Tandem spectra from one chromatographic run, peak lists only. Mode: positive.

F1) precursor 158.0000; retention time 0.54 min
mass	height
148.0185	2
129.9792	4
125.0027	100
111.9685	9
106.9921	42
97.0078	43
88.9525	3
78.9973	9

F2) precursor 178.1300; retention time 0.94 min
mass	height
161.0795	33
146.1176	2
146.0814	2
133.0844	3
133.0319	13
132.0842	3
130.0863	2
119.0527	100
116.0710	2
105.0700	2
101.0421	3
87.0441	3
86.0320	2
85.0286	3
84.0810	3
84.0446	4

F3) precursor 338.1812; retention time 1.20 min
mass	height
338.1852	90
306.1548	83
288.1459	18
288.1098	9
204.1234	11
174.1129	9
160.0972	100
146.0814	18
144.1022	29
142.0866	15
130.0865	34
126.0552	10
121.0285	12
118.0865	30
116.0709	14
112.0759	10
110.0603	8
102.0551	12
98.0603	28
88.0760	13
87.0443	9
84.0447	11

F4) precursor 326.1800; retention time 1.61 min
mass	height
309.1433	4
309.1082	8
308.1541	2
291.0992	2
231.0868	4
199.0610	6
194.1040	100
139.0393	4
127.0392	4
115.0396	2
111.0443	8
97.0285	3

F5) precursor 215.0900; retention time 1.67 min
mass	height
200.0620	72
198.1123	6
168.0355	100
155.1631	6
155.0642	5
151.0755	4
141.0471	6
139.0325	3
137.0598	3
137.0235	4
135.0805	4
125.0964	4
123.0919	7
123.0807	3
116.0705	3
107.0858	5
95.0494	5
93.0700	4
86.0964	4
84.0809	4
84.0445	4

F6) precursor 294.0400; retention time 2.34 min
mass	height
294.0379	3
277.1192	2
262.1284	7
247.0623	7
215.0727	12
212.0919	2
160.0306	4
128.0405	61
127.0327	100
114.0248	11
84.0809	2

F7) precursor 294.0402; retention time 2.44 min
mass	height
294.0382	3
262.1288	5
247.0625	7
244.1180	3
215.0727	12
160.0304	5
128.0405	61
127.0327	100
114.0248	10

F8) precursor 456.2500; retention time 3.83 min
mass	height
456.2548	100
447.3475	7
439.1729	8
421.1579	11
421.1095	6
403.1397	6
396.2302	6
393.1549	4
385.1281	6
375.1462	7
361.1305	5
357.1345	4
343.1187	5
297.1115	4
169.0497	5
162.0916	8
129.1024	4
120.0812	4
97.0285	4
86.0967	7
84.0810	8
84.0445	4

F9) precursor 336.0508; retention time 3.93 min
mass	height
336.0505	2
318.2046	4
318.1350	2
304.1159	3
257.0832	40
200.9547	4
198.0461	62
143.1181	3
139.0326	91
127.0326	100

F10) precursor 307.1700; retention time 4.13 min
mass	height
307.1659	100
289.1548	73
275.1391	15
275.1043	2
274.1313	2
261.1604	6
257.1290	2
247.1486	2
229.1345	9
213.1232	2
157.0432	1

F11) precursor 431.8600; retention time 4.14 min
mass	height
431.8634	99
397.1544	2
379.1411	2
372.7898	100
293.8708	41
291.8729	21
133.0860	3
89.0599	3
86.0966	2

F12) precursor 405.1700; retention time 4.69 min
mass	height
405.1692	100
387.1480	9
373.1780	7
373.1339	14
345.1414	5
341.1436	7
331.1359	15
327.1309	7
299.1309	5
239.1078	6
225.0926	5
173.0962	5
167.0708	5
159.0807	5
138.0551	5
137.0600	6
120.0812	7
119.0858	5
109.0649	7
95.0494	5
86.0965	12
84.0809	8

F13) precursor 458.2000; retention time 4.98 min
mass	height
447.3477	61
423.1739	100
423.1257	59
409.1575	57
405.1574	82
395.1277	52
391.1432	87
377.1628	67
373.1288	67
363.1469	75
363.1052	72
359.1501	54
349.1289	56
345.1341	89
331.1186	61
317.1388	69
317.1021	55
313.1069	51
299.1277	65
285.1127	59
257.1171	52
86.0966	67

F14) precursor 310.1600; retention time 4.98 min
mass	height
278.1386	69
278.1049	2
250.1076	2
246.1127	100
218.1179	42
190.1228	24

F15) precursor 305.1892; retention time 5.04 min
mass	height
305.1885	13
132.0843	100
84.0810	35

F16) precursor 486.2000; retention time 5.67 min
mass	height
469.1649	47
451.1553	76
447.3479	43
437.1414	83
423.1688	44
419.1288	88
401.1161	56
391.1374	100
373.1728	45
373.1288	92
359.1130	78
355.1176	45
345.1342	51
331.1181	48
327.1234	49
313.1071	52
299.1278	48
299.0917	45
285.1124	63
171.1201	52
117.0549	43
86.0966	45

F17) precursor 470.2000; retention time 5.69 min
mass	height
453.1823	45
447.3487	39
435.1662	100
421.1532	79
417.1500	55
407.1762	33
403.1396	71
393.1592	33
389.1646	46
385.1264	53
375.1452	79
361.1268	39
357.1335	71
347.1500	35
343.1183	46
329.1388	59
315.1227	49
311.1273	39
297.1127	45
283.1331	39
269.1174	46
255.1021	38

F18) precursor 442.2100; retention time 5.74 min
mass	height
425.1909	52
407.1772	100
407.1319	51
393.1569	66
393.1171	57
389.1602	66
379.1355	41
375.1451	77
375.1064	41
365.1199	38
361.1655	49
357.1342	41
347.1497	65
347.1124	62
333.1336	49
329.1389	71
315.1224	42
301.1435	55
301.1072	39
287.1280	45
269.1173	41
117.0548	41

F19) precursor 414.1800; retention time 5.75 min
mass	height
397.1442	65
379.1771	62
379.1389	100
365.1234	85
361.1656	53
351.1445	81
347.1501	47
347.1127	74
337.1288	66
333.1337	44
319.1182	90
301.1436	52
301.1071	57
291.1231	44
287.1281	48
287.0919	44
273.1125	52
259.0968	51
127.0756	55
117.0548	97
115.0757	70
89.0599	92

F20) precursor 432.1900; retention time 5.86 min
mass	height
397.1469	70
383.1324	80
369.1562	36
365.1231	79
355.1400	45
351.1461	49
351.1043	35
337.1284	100
323.1129	49
319.1180	67
309.1336	36
305.1017	71
291.1229	54
287.0919	46
277.1073	67
273.1120	37
263.0921	36
259.0971	47
249.1129	37
245.1176	37
231.1019	46
217.0857	40

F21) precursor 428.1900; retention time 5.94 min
mass	height
161.0810	12
117.0547	100
101.0598	54

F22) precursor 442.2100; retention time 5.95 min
mass	height
425.1913	52
407.1761	100
407.1315	47
393.1599	71
393.1081	51
389.1606	69
375.1448	95
361.1652	56
357.1337	49
347.1497	75
347.1124	64
333.1336	49
329.1386	82
319.1183	47
315.1226	62
301.1436	58
287.1280	53
283.1329	52
269.1174	51
241.1229	49
143.1070	51
117.0549	81

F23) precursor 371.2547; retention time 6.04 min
mass	height
371.2537	100
321.1337	22
293.1387	16
292.0911	37
275.1279	22
261.1120	22
247.1332	17
243.1021	19
233.1167	22
233.0807	16
227.1398	21
219.1019	18
215.1067	23
213.1246	18
205.0862	16
201.0910	20
189.0901	15
187.1120	16
177.0914	15
173.0963	18
163.0758	16
159.0809	15

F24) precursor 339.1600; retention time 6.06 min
mass	height
321.1339	37
307.1212	36
271.1092	61
261.1118	56
253.0995	39
247.0956	35
235.1328	46
233.1172	40
229.0857	37
217.1226	78
215.1069	42
201.0911	45
189.1275	39
187.1120	36
175.1120	35
173.0963	45
165.0913	100
123.0805	37
121.0648	38
109.0650	54
105.0699	36
81.0701	40

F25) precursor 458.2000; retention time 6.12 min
mass	height
447.3475	35
423.1653	84
409.1508	72
405.1516	45
391.1379	91
377.1643	47
377.1185	38
373.1259	44
363.1449	100
349.1291	50
345.1339	73
331.1178	61
327.1231	37
317.1388	57
313.1072	52
303.1230	59
299.1275	36
289.1076	37
285.1122	58
271.0972	37
257.1176	43
243.1020	42

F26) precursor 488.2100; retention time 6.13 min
mass	height
453.1780	61
447.3490	55
439.1642	58
435.1578	47
421.1504	100
403.1358	63
393.1578	100
389.1204	45
379.1392	64
375.1446	87
361.1284	73
343.1180	84
333.1339	56
329.1389	48
319.1178	48
315.1226	70
301.1073	63
297.1116	48
287.1276	47
283.0962	50
273.1123	65
255.1022	48

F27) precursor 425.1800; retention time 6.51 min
mass	height
393.1570	63
375.1460	66
347.1494	85
333.1343	61
329.1390	100
315.1231	77
313.1419	90
301.1438	73
297.1129	61
287.1281	88
283.1330	58
273.1127	59
269.1177	92
259.1331	56
255.1020	59
245.1166	56
241.1232	63
231.1014	61
229.1231	52
227.1070	76
199.1123	50
185.0961	51

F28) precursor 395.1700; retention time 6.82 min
mass	height
395.1732	100
377.1551	33
363.1434	48
345.1346	39
335.1513	32
317.1391	58
303.1239	46
299.1644	33
299.1285	49
289.1440	33
285.1126	51
275.1285	32
271.1334	42
257.1172	52
243.1384	39
243.1020	39
239.1075	41
229.1228	53
215.1071	46
211.1126	35
173.0959	34
157.1012	34

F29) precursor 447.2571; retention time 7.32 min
mass	height
447.2506	100
432.1674	11
415.1852	16
398.1521	11
380.1420	11
369.1720	13
320.1211	11
189.0913	11
163.0759	11
159.0808	12
157.1019	12
147.0808	11
145.1014	13
144.0811	12
135.0810	13
133.1014	11
119.0860	12
109.0649	13
107.0855	13
105.0700	12
95.0857	11
81.0701	18

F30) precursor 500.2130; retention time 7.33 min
mass	height
451.1520	100
447.3480	75
433.1891	62
433.1375	78
423.1643	58
419.1329	59
405.1503	96
391.1363	85
373.1684	64
373.1257	98
359.1129	64
355.1549	70
345.1333	81
341.1383	58
341.1064	60
331.1177	60
327.1592	62
327.1228	73
313.1432	66
313.1067	70
285.1123	73
117.0548	83

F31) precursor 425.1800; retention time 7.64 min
mass	height
425.1782	100
393.1517	40
347.1492	47
333.1335	41
315.1589	39
315.1225	57
287.1278	66
273.1126	53
269.1177	41
255.1025	40
245.1172	47
241.1230	39
227.1070	47
213.0918	42
199.1125	41
187.1122	36
185.0963	37
173.0961	39
145.1013	37
119.0855	41
107.0858	36
95.0857	36

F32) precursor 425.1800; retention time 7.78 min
mass	height
425.1786	100
393.1509	33
365.1605	31
315.1589	28
315.1225	38
287.1278	46
273.1123	36
269.1179	28
255.1021	35
245.1181	38
244.1695	31
241.1226	34
227.1074	37
217.1221	29
213.0913	28
199.1118	33
145.1016	31
141.0914	28
119.0859	34
117.0547	30
105.0700	28
93.0701	29

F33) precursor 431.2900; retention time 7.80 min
mass	height
431.2952	100
369.2751	6
364.1475	4
173.0967	4
163.0760	5
147.1169	7
147.0807	5
145.1011	6
135.0808	4
131.0859	4
123.0806	5
121.1014	4
119.0855	8
109.0648	6
107.0858	7
105.0699	8
95.0856	6
95.0492	5
93.0701	7
91.0543	7
81.0701	7
79.0544	5

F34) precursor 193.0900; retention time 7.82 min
mass	height
165.0911	4
147.0805	11
120.0525	100
119.0856	3
119.0492	55
101.0790	4
100.0757	5
91.0542	3

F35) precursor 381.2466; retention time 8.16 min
mass	height
381.2478	100
205.1592	7
177.1278	13
161.1328	6
161.0964	6
159.1172	7
147.0808	8
145.1015	7
133.1013	10
131.0857	7
123.0806	8
121.1014	12
121.0650	9
119.0858	9
109.0649	7
107.0857	10
105.0701	12
95.0857	14
93.0701	17
91.0544	6
81.0702	17
79.0545	9

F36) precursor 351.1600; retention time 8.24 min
mass	height
333.1696	51
319.1545	86
301.1439	65
291.1593	59
291.1190	62
273.1490	81
259.1337	60
245.1175	51
241.1233	51
233.1176	100
231.1385	52
231.1022	48
217.1230	72
215.1071	58
213.1277	50
187.1123	65
185.1326	51
173.0963	51
171.1173	61
159.1174	51
157.1016	52
145.1015	48

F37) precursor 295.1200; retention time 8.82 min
mass	height
277.1785	5
263.1270	3
245.1542	3
235.1329	3
221.1174	2
217.1234	3
209.1168	2
203.1069	4
189.0913	5
175.1120	3
175.0757	2
163.0392	38
161.0963	4
157.1014	2
147.1171	5
147.0805	2
133.1014	3
119.0856	2
117.0547	2
115.0756	100
105.0702	2
83.0494	2

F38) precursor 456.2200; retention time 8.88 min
mass	height
447.3474	43
421.1780	46
407.1676	100
389.2041	52
389.1550	55
379.1758	51
375.1442	61
361.1650	62
347.1497	73
329.1751	49
329.1389	74
319.1544	43
315.1223	42
301.1439	56
297.1121	39
287.1281	58
269.1179	63
259.1326	41
245.1179	36
241.1240	46
227.1080	44
115.0870	48

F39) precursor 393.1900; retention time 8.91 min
mass	height
393.1888	100
361.1655	47
333.1705	37
315.1596	41
301.1440	50
283.1333	40
255.1386	41
241.1227	42
213.1273	33
185.1331	39
183.1172	34
171.1171	40
159.1172	30
157.1013	33
145.1015	36
131.0855	33
121.1013	43
119.0859	36
107.0859	35
95.0858	50
93.0699	35
81.0703	32

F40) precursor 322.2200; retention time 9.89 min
mass	height
171.1382	100
117.0547	11

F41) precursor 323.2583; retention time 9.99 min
mass	height
323.2562	100
305.2471	46
291.2317	14
273.2212	14
223.1695	15
191.1434	13
175.1482	13
163.1484	21
161.1328	19
149.1327	32
147.1171	14
135.1170	32
133.1014	14
123.1170	16
121.1013	41
119.0857	16
109.1014	34
107.0857	32
105.0700	13
95.0857	46
93.0701	20
81.0701	26

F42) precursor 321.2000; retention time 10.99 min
mass	height
321.1967	24
289.2158	3
285.2214	100
271.2423	3
229.1592	3
201.1277	6
175.1122	4
173.1326	2
173.0963	3
161.0964	16
159.1171	2
147.1171	2
145.1012	2
143.0860	2
135.1171	2
133.1014	3
121.1016	2
119.0857	3
109.1015	4
107.0858	2
95.0856	3
81.0702	3

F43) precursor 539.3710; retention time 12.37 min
mass	height
539.3688	100
507.3454	19
503.3708	32
472.3398	1
331.2265	2
295.2296	1
277.2162	1
265.2711	6
264.2691	6
163.1133	1
141.8991	1
137.0031	1
119.0863	1
99.0806	1
95.0860	1
85.1013	1

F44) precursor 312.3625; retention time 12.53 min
mass	height
312.3633	100
158.9643	1
107.9668	2
90.9768	2

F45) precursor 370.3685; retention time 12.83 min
mass	height
146.1178	14
100.1122	100
85.0887	2

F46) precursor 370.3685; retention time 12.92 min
mass	height
370.3729	60
146.1177	14
100.1122	100

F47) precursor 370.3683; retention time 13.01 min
mass	height
370.3732	60
146.1178	16
100.1122	100
85.0887	2

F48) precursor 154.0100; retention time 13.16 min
mass	height
141.9591	11
131.9745	9
130.9893	23
130.9776	38
120.9809	11
119.9572	10
117.9974	12
113.9639	21
113.0168	13
112.9784	17
112.9668	81
112.0182	8
102.9702	20
101.0115	34
99.9872	17
99.0061	19
98.0075	7
90.0009	47
89.9624	10
89.9509	13
89.0021	19
84.9599	100

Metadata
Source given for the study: environmental samples
Acquired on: Q Exactive
Preparation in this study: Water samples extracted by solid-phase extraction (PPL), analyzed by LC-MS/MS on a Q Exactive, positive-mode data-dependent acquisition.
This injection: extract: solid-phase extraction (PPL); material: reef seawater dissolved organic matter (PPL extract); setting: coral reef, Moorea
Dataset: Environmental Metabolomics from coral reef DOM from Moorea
